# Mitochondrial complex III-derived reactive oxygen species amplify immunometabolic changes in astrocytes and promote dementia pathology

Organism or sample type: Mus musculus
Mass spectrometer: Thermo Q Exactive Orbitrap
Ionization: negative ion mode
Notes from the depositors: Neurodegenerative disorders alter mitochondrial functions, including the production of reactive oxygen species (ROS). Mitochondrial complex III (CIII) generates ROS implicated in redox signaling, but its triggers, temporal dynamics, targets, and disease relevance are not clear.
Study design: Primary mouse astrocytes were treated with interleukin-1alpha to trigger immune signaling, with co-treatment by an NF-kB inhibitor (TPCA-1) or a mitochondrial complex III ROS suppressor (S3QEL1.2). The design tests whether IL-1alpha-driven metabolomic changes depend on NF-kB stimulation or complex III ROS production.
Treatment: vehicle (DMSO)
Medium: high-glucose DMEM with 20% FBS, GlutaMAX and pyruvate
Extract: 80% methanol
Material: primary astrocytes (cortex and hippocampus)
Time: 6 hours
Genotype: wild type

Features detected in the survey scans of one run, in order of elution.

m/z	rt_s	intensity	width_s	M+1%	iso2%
153.067	675	3.4e4	14	-	-
152.046	675	3.2e4	17	-	-
796.226	676	4.1e5	11	34	15
122.025	676	3.9e5	20	4	-
134.047	676	2.1e5	73	-	-
818.204	676	1.4e5	11	49	32
114.936	676	9.8e4	14	-	-
301.981	676	4.8e4	18	-	-
256.236	676	4.4e4	18	-	-
166.051	676	4.1e4	7	-	-
179.046	676	3.8e4	15	-	-
324.084	676	3.3e4	7	-	-
306.052	677	2.6e5	17	-	-
304.060	677	2.2e5	20	-	-
388.066	677	1.7e5	12	25	-
248.032	677	1.6e5	15	-	-
548.095	677	1.0e5	9	-	-
306.217	677	9.8e4	11	-	-
254.078	677	7.6e4	13	-	-
388.000	677	5.4e4	8	-	-
386.002	677	5.0e4	12	-	-
840.179	677	3.4e4	7	-	-
635.142	678	3.9e5	9	19	-
241.012	678	2.4e5	15	-	-
92.975	678	1.5e5	101	-	-
117.056	678	1.1e5	97	-	-
395.123	678	1.0e5	14	-	-
344.032	678	7.5e4	14	-	-
325.990	678	5.8e4	8	-	-
433.087	678	4.7e4	18	-	-
201.021	678	3.6e4	12	-	-
119.025	678	3.4e4	11	-	-
204.026	678	3.1e4	8	-	-
121.040	678	3.0e4	9	-	-
157.123	679	1.8e5	92	-	-
611.198	679	1.7e5	9	-	-
267.072	679	1.2e5	17	-	-
658.165	679	6.5e4	5	-	-
260.088	679	6.1e4	8	-	-
302.044	679	5.2e4	13	-	-
283.029	679	4.1e4	11	-	-
216.013	679	3.8e4	9	-	-
137.003	679	3.3e4	9	-	-
378.098	679	3.1e4	9	-	-
631.177	679	3.1e4	5	-	-
651.116	679	3.1e4	6	-	-
406.001	680	3.2e5	12	21	-
403.059	680	3.2e5	17	13	10
267.065	680	2.2e5	18	-	-
123.902	680	1.4e5	26	-	-
277.050	680	1.3e5	13	-	-
657.111	680	8.9e4	13	-	-
410.049	680	4.0e4	8	-	-
334.070	682	8.2e4	12	-	-
497.079	682	7.7e4	11	-	-
138.031	682	7.5e4	57	-	-
335.074	682	7.4e4	12	-	-
97.041	682	7.0e4	82	-	-
124.051	682	7.0e4	81	-	-
377.001	682	6.7e4	6	-	-
116.934	682	5.1e4	17	-	-
366.043	682	4.5e4	13	-	-
475.097	683	2.7e5	11	22	-
166.993	683	2.2e5	97	-	-
382.550	683	1.8e5	14	-	-
326.097	683	1.2e5	11	-	-
554.176	683	1.2e5	11	-	-
540.150	683	8.5e4	9	-	-
487.180	683	6.8e4	13	-	-
224.067	683	5.6e4	21	-	-
330.115	683	5.2e4	11	-	-
498.133	683	4.7e4	12	-	-
169.098	683	3.5e4	8	-	-
431.090	684	2.7e5	14	17	-
202.072	684	1.4e5	15	-	-
475.112	684	9.2e4	9	-	-
233.154	684	7.3e4	39	-	-
305.099	684	6.9e4	13	-	-
344.076	684	6.2e4	6	-	-
495.193	684	3.9e4	5	-	-
146.038	685	3.8e5	15	-	-
143.071	685	1.7e5	91	-	-
146.034	685	1.6e5	11	-	-
269.075	685	1.5e5	11	-	-
95.025	685	9.2e4	87	-	-
576.159	685	8.6e4	7	-	-
430.159	685	8.2e4	14	-	-
250.019	685	8.1e4	8	-	-
776.208	685	7.1e4	13	-	-
100.040	685	6.3e4	12	-	-
766.106	685	5.8e4	14	-	-
263.088	685	5.1e4	9	-	-
322.071	685	4.9e4	19	-	-
138.056	685	4.4e4	9	-	-
141.067	685	4.2e4	8	-	-
141.056	685	3.8e4	12	-	-
230.013	685	3.4e4	9	-	-
280.103	686	3.3e5	14	14	-
591.182	686	2.5e5	11	21	-
320.011	686	2.1e5	14	-	-
